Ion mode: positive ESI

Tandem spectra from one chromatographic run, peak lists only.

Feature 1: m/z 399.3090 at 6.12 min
# 25-100%
399.3082
# 5-25%
117.9609; 115.9631
# 0-5%
375.9612; 374.0948; 341.1809; 309.1311; 161.9665; 148.9597; 131.9733

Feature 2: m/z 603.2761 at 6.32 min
# 25-100%
329.0269; 327.0316; 200.0372; 198.0222
# 5-25%
328.0299; 201.0412; 191.9629; 165.0902; 150.0920; 150.0548; 136.0776; 135.0684; 130.0184; 118.0640

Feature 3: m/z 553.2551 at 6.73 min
# 25-100%
553.2573; 551.6332; 550.6292

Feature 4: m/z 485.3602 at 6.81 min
# 25-100%
485.3600
# 0-5%
101.0752

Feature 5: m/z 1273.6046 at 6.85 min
# 25-100%
638.3093; 637.3055; 581.2425
# 5-25%
639.3059; 582.2459
# 0-5%
659.2879

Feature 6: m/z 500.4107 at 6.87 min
# 25-100%
500.4108; 454.4040
# 5-25%
455.4065

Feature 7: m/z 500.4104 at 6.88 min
# 25-100%
500.4101; 455.4093; 454.4051
# 5-25%
456.4118

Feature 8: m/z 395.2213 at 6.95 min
# 25-100%
313.1689; 199.0260; 199.0018; 189.0068; 185.0118; 184.9866; 176.9868; 174.9910; 173.0103; 170.9960; 167.0362; 158.9953; 126.9673; 116.9721

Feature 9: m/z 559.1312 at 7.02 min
# 25-100%
559.1309
# 0-5%
357.0682; 301.0598; 281.0517; 225.0639; 224.0678; 223.0614

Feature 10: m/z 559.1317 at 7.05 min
# 25-100%
559.1303
# 5-25%
557.2542; 556.3804; 371.1737; 357.0665; 287.0082; 227.0379; 198.9760

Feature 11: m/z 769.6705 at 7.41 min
# 25-100%
769.6731; 357.2785
# 5-25%
713.5526; 358.2810; 339.2691; 221.1508; 197.0114; 179.0027
# 0-5%
435.2721; 340.2709; 281.1064; 249.0808; 213.0098; 194.9951

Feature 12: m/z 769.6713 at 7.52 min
# 25-100%
769.6742
# 5-25%
435.2787; 362.3042; 311.2957; 267.0936; 229.0020; 213.0043; 210.9913; 198.9882; 197.0147; 194.9994; 180.9800; 179.0033; 164.9881

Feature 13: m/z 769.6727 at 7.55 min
# 25-100%
769.6764; 311.2964
# 5-25%
435.2812; 312.2974; 265.0719; 249.0836; 229.0042; 213.0082; 199.0076; 198.9899; 196.9745; 194.9964; 179.0018; 164.9844

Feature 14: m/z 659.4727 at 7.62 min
# 25-100%
659.4700
# 5-25%
551.3297; 495.2653
# 0-5%
657.4091; 607.3848; 552.3365; 496.2657; 440.2102; 439.2074; 383.2032; 383.1389; 200.9523; 136.0626

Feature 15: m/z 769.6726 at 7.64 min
# 25-100%
358.2818; 357.2794
# 5-25%
769.6703; 339.2678
# 0-5%
359.2852

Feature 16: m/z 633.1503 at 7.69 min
# 25-100%
633.1506
# 5-25%
357.0707
# 0-5%
431.0846; 359.0692; 358.0731; 356.0707; 355.0683; 345.1211; 329.2423; 301.0610; 285.0102; 227.0464; 225.0617; 223.0644

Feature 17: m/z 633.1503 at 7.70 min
# 25-100%
633.1496
# 5-25%
357.0671; 223.0634
# 0-5%
373.0975; 356.0735; 355.0688; 333.1186; 299.0768; 286.0121; 285.0117; 268.9980; 225.0630; 224.0679; 73.0473

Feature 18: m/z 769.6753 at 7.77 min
# 25-100%
769.6730; 357.2799; 179.0016
# 5-25%
435.2728; 358.2801; 339.2701; 247.0102; 229.0022; 214.9858; 213.0080; 210.9923; 197.0119; 194.9982; 182.9956

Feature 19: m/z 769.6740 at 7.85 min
# 25-100%
769.6757; 194.9943; 179.0009
# 5-25%
435.2794; 417.2624; 357.2835; 281.1104; 249.0809; 229.0027; 213.0064; 210.9922; 197.0090; 180.9911; 164.9851

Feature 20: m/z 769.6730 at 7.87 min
# 25-100%
769.6758; 179.0017
# 5-25%
435.2807; 357.2796; 281.1049; 249.0821; 229.0028; 213.0079; 197.0076; 195.9999; 194.9956; 180.9780; 180.0023; 164.9831

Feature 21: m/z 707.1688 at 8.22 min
# 25-100%
707.1691
# 5-25%
412.2849; 357.0684; 356.2697; 355.2648; 355.0689; 337.2559; 309.2556; 184.0745
# 0-5%
705.5194; 358.0716; 227.1406; 161.1334; 149.1327

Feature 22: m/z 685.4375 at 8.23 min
# 25-100%
685.4352; 355.0695
# 5-25%
682.5800; 429.0944; 372.1044; 371.1070; 359.0284; 357.0659; 356.0677; 355.2694; 341.0198; 277.2203; 225.0405; 223.0665

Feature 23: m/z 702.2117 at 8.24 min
# 25-100%
429.0901; 371.1007; 359.0284; 356.0717; 355.0701; 341.0170; 299.0606; 223.0640
# 5-25%
360.0269; 297.0825; 285.0098; 281.0503; 267.0001; 225.0460

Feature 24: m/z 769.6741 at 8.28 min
# 25-100%
769.6736; 179.0009
# 5-25%
435.2780; 281.1053; 267.0897; 229.0039; 213.0079; 210.9906; 197.0125; 196.9764; 194.9966; 180.9807; 180.0026; 164.9855

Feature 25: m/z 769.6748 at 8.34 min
# 25-100%
769.6725; 179.0013
# 5-25%
435.2772; 281.1052; 229.0010; 214.9847; 213.0059; 210.9917; 197.0114; 196.9775; 194.9967; 180.9801; 180.0021; 164.9855

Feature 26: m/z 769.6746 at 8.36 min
# 25-100%
769.6747; 179.0007
# 5-25%
449.2960; 281.1059; 267.0897; 263.0951; 229.0011; 213.0068; 210.9915; 197.0103; 194.9967; 180.9833; 180.0013; 164.9846

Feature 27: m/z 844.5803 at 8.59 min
# 25-100%
844.5801
# 5-25%
841.9317; 807.5237; 719.5224
# 0-5%
842.6465; 720.5124

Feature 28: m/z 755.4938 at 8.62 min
# 25-100%
720.5215; 719.5191
# 5-25%
753.5661; 721.5264; 697.5369; 419.2548; 358.2825; 357.2788
# 0-5%
698.5452; 359.2976

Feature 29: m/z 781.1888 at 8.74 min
# 25-100%
781.1866
# 5-25%
357.0667; 356.0719; 355.0696; 299.0650; 223.0625
# 0-5%
431.0864; 373.1012; 371.1009; 359.0296; 358.0663; 343.0147; 301.0621; 300.0616

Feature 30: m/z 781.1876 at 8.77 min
# 25-100%
781.1874
# 5-25%
357.0688; 356.0704; 355.0684; 223.0629
# 0-5%
431.0902; 373.0987; 371.1036; 361.0273; 359.0291; 358.0691; 299.0675; 285.0082; 281.0498

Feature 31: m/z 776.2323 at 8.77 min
# 25-100%
371.1012; 356.0707; 355.0707; 299.0621; 223.0653
# 5-25%
429.0890; 372.1029; 359.0295; 357.0675; 341.0177; 297.0817; 285.0106; 281.0506; 266.9994

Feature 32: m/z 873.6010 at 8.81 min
# 25-100%
874.1003; 873.6033
# 0-5%
873.0906

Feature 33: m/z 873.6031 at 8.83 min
# 25-100%
873.6015
# 0-5%
203.0472

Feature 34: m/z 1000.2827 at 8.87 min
# 25-100%
445.1205; 429.0894; 371.1012; 359.0289; 357.0656; 356.0722; 355.0698; 299.0624; 281.0517
# 5-25%
430.0923; 373.0925; 372.0997; 341.0171; 223.0627

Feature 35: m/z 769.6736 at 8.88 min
# 25-100%
769.6744; 194.9956; 179.0013
# 5-25%
435.2789; 281.1040; 229.0006; 214.0082; 213.0072; 210.9906; 198.9901; 197.0112; 196.9746; 180.9821; 164.9842

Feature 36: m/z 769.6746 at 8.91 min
# 25-100%
769.6732; 179.0010
# 5-25%
449.2933; 435.2797; 281.1056; 229.0019; 213.0059; 210.9925; 198.9904; 197.0118; 194.9970; 180.9796; 180.0017; 164.9858

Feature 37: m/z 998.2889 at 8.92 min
# 25-100%
429.0886; 372.1017; 371.1010; 359.0300; 357.0715; 356.0706; 355.0699; 299.0630; 281.0506
# 5-25%
445.1147; 431.0879; 430.0880; 360.0279; 341.0173

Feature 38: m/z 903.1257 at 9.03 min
# 25-100%
903.1212
# 0-5%
433.2964

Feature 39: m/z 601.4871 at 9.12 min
# 25-100%
601.4840; 229.0032; 213.0078; 197.0109; 194.9972; 180.9822; 179.0016; 164.9854
# 5-25%
281.1049; 249.0782; 214.9869; 198.0118; 196.9771; 180.0020

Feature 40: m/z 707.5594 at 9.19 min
# 25-100%
356.2670; 355.2634
# 5-25%
705.7194; 373.2768; 337.2513; 270.3173; 259.1664; 247.1703; 199.1474
# 0-5%
374.2748; 357.2616; 338.2573

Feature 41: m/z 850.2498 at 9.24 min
# 25-100%
429.0897; 371.1024; 356.0704; 355.0704; 299.0626
# 5-25%
445.1221; 430.0902; 372.1030; 359.0292; 357.0677; 341.0199; 285.0110; 281.0498; 223.0640

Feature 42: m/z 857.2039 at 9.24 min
# 25-100%
857.2046; 855.2065
# 5-25%
358.0729; 357.0683; 356.0714; 355.0701
# 0-5%
223.0606

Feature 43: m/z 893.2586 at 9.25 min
# 25-100%
429.0906; 359.0294; 356.0708; 355.0697; 299.0605
# 5-25%
371.0990; 357.0705; 341.0183; 285.0090; 281.0515; 239.0954; 223.0634; 221.0843; 167.0600

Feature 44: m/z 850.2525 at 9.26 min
# 25-100%
371.0976; 356.0704; 355.0699; 223.0648
# 5-25%
430.0927; 429.0884; 359.0296; 357.0695; 341.0196; 299.0630; 285.0094; 281.0500; 266.9981; 225.0448

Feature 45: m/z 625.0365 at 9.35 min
# 25-100%
622.0287
# 5-25%
623.0314; 540.0061

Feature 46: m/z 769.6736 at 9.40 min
# 25-100%
769.6735; 194.9966; 179.0019
# 5-25%
435.2779; 229.0022; 213.0066; 210.9913; 198.9922; 197.0113; 196.9779; 195.9984; 181.9828; 180.9806; 164.9858

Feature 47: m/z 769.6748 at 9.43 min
# 25-100%
769.6761; 194.9958; 179.0022
# 5-25%
449.2923; 435.2809; 267.0932; 229.0032; 214.9867; 213.0076; 210.9907; 197.0131; 180.9796; 180.0018; 164.9862

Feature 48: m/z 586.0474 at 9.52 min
# 25-100%
586.0436; 558.0170
# 5-25%
583.3080; 559.0204; 475.9975; 474.3195; 455.9931; 413.9788; 331.9558; 311.3140; 308.2934; 302.2485

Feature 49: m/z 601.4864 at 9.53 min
# 25-100%
601.4866; 229.0023; 213.0072; 197.0116; 194.9964; 179.0015; 164.9855
# 5-25%
281.1072; 267.0896; 214.9865; 210.9905; 198.9907; 180.9821; 180.0026

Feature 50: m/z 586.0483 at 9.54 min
# 25-100%
586.0470; 558.0187
# 5-25%
559.0206; 475.9925; 455.9812; 393.9778; 310.3125; 269.9341
# 0-5%
391.9794

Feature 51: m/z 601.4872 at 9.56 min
# 25-100%
601.4854; 229.0021; 213.0066; 197.0125; 194.9967; 180.9813; 179.0008; 164.9857
# 5-25%
267.0923; 249.0795; 210.9914; 198.9917; 195.9970; 180.0011

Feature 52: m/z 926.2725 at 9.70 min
# 25-100%
429.0889; 371.1011; 359.0288; 357.0680; 356.0730; 355.0705; 299.0625; 223.0633
# 5-25%
923.0117; 430.0878; 372.1033; 341.0172; 285.0114; 281.0524

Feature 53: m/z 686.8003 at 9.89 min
# 25-100%
686.8015
# 5-25%
397.3012

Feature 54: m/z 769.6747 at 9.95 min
# 25-100%
769.6719; 179.0005
# 5-25%
435.2783; 281.1078; 267.0884; 229.0017; 213.0070; 210.9912; 198.9930; 197.0118; 194.9957; 180.9816; 180.0022; 164.9848

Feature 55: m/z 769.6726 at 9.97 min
# 25-100%
769.6737
# 5-25%
435.2804; 267.0916; 229.0026; 213.0077; 210.9906; 197.0128; 196.9763; 194.9961; 180.9793; 179.9984; 179.0021; 164.9856
# 0-5%
195.9958
